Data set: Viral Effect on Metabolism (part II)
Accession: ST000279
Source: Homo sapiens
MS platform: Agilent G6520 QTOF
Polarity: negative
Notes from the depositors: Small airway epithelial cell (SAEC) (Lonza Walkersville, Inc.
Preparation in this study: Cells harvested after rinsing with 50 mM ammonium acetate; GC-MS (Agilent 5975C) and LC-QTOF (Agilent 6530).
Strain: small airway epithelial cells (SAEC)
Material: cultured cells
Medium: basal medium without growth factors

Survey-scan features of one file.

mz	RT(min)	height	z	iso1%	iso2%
365.235	19.55	1.4e3	-	-	-
364.237	19.56	1.8e3	-	-	-
423.276	19.56	1.7e3	-	-	-
196.994	19.56	1.4e3	-	-	-
1062.021	19.56	1.2e3	-	-	-
417.271	19.56	1.0e3	-	-	-
247.053	19.60	3.0e3	-	-	-
271.021	19.60	1.1e3	-	-	-
477.333	19.60	1.1e3	-	-	-
541.916	19.61	1.1e3	-	-	-
248.972	19.63	2.5e3	-	-	-
519.932	19.63	2.4e3	-	-	-
541.923	19.63	1.1e3	-	-	-
310.902	19.63	1.1e3	-	-	-
449.290	19.65	3.1e3	-	-	-
402.010	19.65	2.4e3	-	-	-
525.937	19.65	1.5e3	-	-	-
123.034	19.65	1.4e3	-	-	-
325.017	19.65	1.3e3	-	-	-
253.071	19.65	1.2e3	-	-	-
463.282	19.66	1.3e3	-	-	-
525.933	19.66	1.3e3	-	-	-
253.217	19.68	1.1e3	-	-	-
480.978	19.70	1.2e3	-	-	-
526.919	19.71	2.0e3	-	-	-
251.962	19.75	1.2e3	-	-	-
227.201	19.75	1.1e3	-	-	-
542.897	19.76	1.7e3	-	-	-
564.951	19.76	1.4e3	-	-	-
234.924	19.76	1.1e3	-	-	-
520.917	19.78	2.7e3	-	-	-
505.459	19.78	2.1e3	-	-	-
516.447	19.81	1.2e3	-	-	-
263.976	19.83	1.6e3	-	-	-
589.971	19.83	1.5e3	-	-	-
780.020	19.83	1.1e3	-	-	-
260.864	19.83	1.0e3	-	-	-
201.026	19.83	1.0e3	-	-	-
609.357	19.85	1.1e3	1	57	-
647.922	19.85	1.0e3	-	-	-
408.010	19.86	2.4e3	-	-	-
544.945	19.88	2.4e3	-	-	-
521.002	19.88	1.3e3	-	-	-
754.043	19.88	1.2e3	-	-	-
645.925	19.90	2.4e3	1	32	-
588.978	19.90	2.4e3	-	-	-
535.952	19.90	1.7e3	2	47	-
489.269	19.90	1.2e3	-	-	-
191.018	19.90	1.1e3	-	-	-
954.264	19.90	1.0e3	-	-	-
760.193	19.91	2.0e3	1	42	28
566.929	19.91	1.5e3	-	-	-
264.475	19.91	1.4e3	-	-	-
623.944	19.93	3.4e3	1	34	-
551.939	19.93	1.4e3	-	-	-
176.932	19.93	1.4e3	-	-	-
423.278	19.93	1.2e3	-	-	-
350.457	19.93	1.2e3	-	-	-
567.923	19.95	1.5e3	1	31	-
538.954	19.95	1.3e3	-	-	-
932.284	19.95	1.1e3	-	-	-
354.856	19.95	1.1e3	-	-	-
547.943	19.96	2.2e3	1	25	-
661.900	19.96	2.1e3	-	-	-
311.468	19.96	1.9e3	-	-	-
744.081	19.96	1.4e3	-	-	-
1034.971	19.96	1.3e3	-	-	-
607.922	19.96	1.1e3	-	-	-
528.459	19.98	2.0e3	-	-	-
516.019	19.98	1.3e3	-	-	-
196.992	19.98	1.0e3	-	-	-
297.203	19.98	1.0e3	-	-	-
625.939	20.00	1.6e3	1	30	-
571.925	20.00	1.1e3	-	-	-
158.926	20.01	3.2e3	-	-	-
581.899	20.03	1.4e3	-	-	-
234.920	20.03	1.3e3	-	-	-
609.955	20.06	1.3e3	-	-	-
132.997	20.06	1.1e3	-	-	-
546.942	20.08	1.3e3	-	-	-
286.912	20.10	1.6e3	-	-	-
447.998	20.11	2.8e3	-	-	-
176.979	20.11	1.3e3	-	-	-
237.092	20.11	1.2e3	-	-	-
475.299	20.11	1.1e3	-	-	-
263.977	20.13	1.6e3	-	-	-
545.945	20.13	1.6e3	-	-	-
253.071	20.13	1.2e3	-	-	-
583.337	20.13	1.1e3	-	-	-
365.230	20.15	1.3e3	-	-	-
307.078	20.15	1.1e3	-	-	-
291.214	20.16	1.1e3	-	-	-
360.966	20.16	1.0e3	-	-	-
249.021	20.18	2.1e3	-	-	-
983.999	20.18	1.3e3	-	-	-
521.005	20.23	1.2e3	-	-	-
489.271	20.28	1.2e3	-	-	-
285.049	20.31	2.4e3	-	-	-
423.275	20.33	1.5e3	-	-	-
583.342	20.35	1.1e3	-	-	-
312.985	20.38	1.1e3	-	-	-
186.978	20.41	1.7e3	-	-	-
270.881	20.43	1.1e3	-	-	-
249.023	20.46	2.1e3	-	-	-
284.265	20.48	1.4e3	-	-	-
270.878	20.48	1.0e3	-	-	-
253.071	20.50	1.1e3	-	-	-
365.235	20.53	1.3e3	-	-	-
198.956	20.55	1.3e3	-	-	-
499.277	20.56	1.0e3	-	-	-
489.280	20.58	1.3e3	-	-	-
271.082	20.58	1.0e3	-	-	-
276.222	20.60	1.9e3	-	-	-
463.290	20.60	1.8e3	-	-	-
214.914	20.60	1.1e3	-	-	-
450.315	20.61	1.8e3	-	-	-
338.988	20.63	1.4e3	-	-	-
173.078	20.63	1.1e3	-	-	-
419.272	20.65	1.2e3	-	-	-
249.024	20.66	2.4e3	-	-	-
132.998	20.66	1.2e3	-	-	-
609.351	20.68	1.6e3	-	-	-
209.070	20.68	1.3e3	-	-	-
499.270	20.68	1.0e3	-	-	-
325.020	20.71	1.3e3	-	-	-
186.977	20.73	1.7e3	-	-	-
234.924	20.73	1.5e3	-	-	-
304.169	20.73	1.2e3	-	-	-
176.980	20.73	1.2e3	-	-	-
271.025	20.78	1.3e3	-	-	-
255.025	20.78	1.1e3	-	-	-
270.880	20.80	1.3e3	-	-	-
301.235	20.80	1.0e3	-	-	-
192.070	20.81	1.1e3	-	-	-
435.285	20.83	2.6e3	1	26	-
448.270	20.83	1.2e3	-	-	-
209.068	20.85	1.6e3	-	-	-
198.958	20.86	1.2e3	-	-	-
253.070	20.88	1.4e3	-	-	-
247.055	20.91	3.0e3	-	-	-
220.889	20.91	1.1e3	-	-	-
359.201	20.91	1.1e3	-	-	-
409.278	20.93	1.2e3	-	-	-
263.035	20.93	1.2e3	-	-	-
477.331	20.93	1.1e3	-	-	-
499.269	20.95	1.2e3	-	-	-
461.288	20.96	1.6e3	-	-	-
132.998	20.96	1.2e3	-	-	-
463.293	21.00	1.4e3	-	-	-
559.937	21.01	3.4e3	-	-	-
489.275	21.01	1.4e3	-	-	-
365.234	21.01	1.3e3	-	-	-
423.279	21.01	1.2e3	-	-	-
463.285	21.01	1.2e3	-	-	-
173.078	21.01	1.1e3	-	-	-
475.301	21.03	1.0e3	-	-	-
565.939	21.05	2.6e3	-	-	-
581.921	21.05	2.2e3	1	27	21
463.989	21.08	2.4e3	-	-	-
271.472	21.08	1.2e3	-	-	-
325.021	21.11	1.1e3	-	-	-
440.870	21.11	1.0e3	-	-	-
214.914	21.13	1.1e3	-	-	-
288.914	21.15	1.0e3	-	-	-
489.272	21.16	1.2e3	-	-	-
220.887	21.16	1.1e3	-	-	-
253.067	21.20	1.3e3	-	-	-
234.923	21.21	1.5e3	-	-	-
176.979	21.21	1.2e3	-	-	-
192.069	21.21	1.0e3	-	-	-
391.249	21.23	1.3e3	-	-	-
419.276	21.23	1.1e3	-	-	-
609.353	21.25	1.1e3	1	58	-
461.291	21.26	1.5e3	-	-	-
489.285	21.30	1.1e3	-	-	-
209.068	21.31	1.5e3	-	-	-
352.857	21.31	1.0e3	-	-	-
274.880	21.33	1.0e3	-	-	-
196.993	21.35	1.3e3	-	-	-
214.911	21.35	1.0e3	-	-	-
325.020	21.41	1.4e3	-	-	-
489.270	21.45	1.1e3	-	-	-
272.879	21.45	1.0e3	-	-	-
396.860	21.46	1.9e3	-	-	-
259.921	21.46	1.4e3	-	-	-
116.999	21.46	1.1e3	-	-	-
461.286	21.50	1.1e3	-	-	-
365.239	21.50	1.0e3	-	-	-
473.279	21.51	1.9e3	-	-	-
234.923	21.51	1.9e3	-	-	-
448.271	21.55	1.1e3	-	-	-
188.940	21.55	1.0e3	-	-	-
186.977	21.58	2.1e3	-	-	-
288.909	21.58	1.4e3	-	-	-
609.349	21.58	1.3e3	-	-	-
275.106	21.58	1.0e3	-	-	-
196.904	21.61	1.0e3	-	-	-
249.024	21.63	2.4e3	-	-	-
134.971	21.63	1.7e3	-	-	-
435.285	21.65	1.9e3	-	-	-
